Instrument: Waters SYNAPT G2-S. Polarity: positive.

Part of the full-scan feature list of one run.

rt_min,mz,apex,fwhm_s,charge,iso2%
9.79,918.752,4.6e3,9,1,-
9.79,471.773,4.4e3,59,2,-
9.79,725.029,4.3e3,6,2,-
9.79,543.340,3.8e3,83,-,-
9.79,502.293,3.6e3,36,-,-
9.79,587.366,3.6e3,74,-,-
9.79,727.506,3.4e3,5,2,-
9.82,371.163,5.7e4,6,1,-
9.82,357.148,9.7e3,8,-,-
9.82,385.179,8.1e3,7,-,-
9.82,695.574,7.2e3,7,1,-
9.82,387.137,5.9e3,9,-,-
9.82,226.952,4.9e3,6,-,-
9.85,369.352,6.1e3,4,-,-
9.87,125.987,2.2e5,3,1,-
9.87,214.918,1.9e5,3,1,-
9.87,84.960,1.8e5,4,-,-
9.87,143.997,5.2e4,4,-,-
9.87,255.945,3.4e4,3,-,-
9.87,232.929,3.1e4,3,-,-
9.87,88.024,1.7e4,4,-,-
9.87,167.013,1.4e4,4,-,-
9.87,102.971,1.4e4,4,-,-
9.87,99.532,1.3e4,4,-,-
9.87,139.988,1.2e4,4,-,-
9.87,266.080,9.3e3,4,2,-
9.87,310.546,8.9e3,3,2,-
9.87,245.567,8.2e3,4,2,-
9.87,218.911,7.2e3,3,-,-
9.87,273.955,7.2e3,3,-,-
9.87,88.953,4.1e3,4,-,-
9.87,141.984,3.9e3,4,-,-
9.87,186.923,3.7e3,3,-,-
9.87,275.085,3.4e3,4,-,-
9.89,146.981,1.3e4,7,-,-
9.89,238.885,5.2e3,3,-,-
9.89,105.954,5.1e3,7,-,-
9.95,145.000,3.3e3,4,-,-
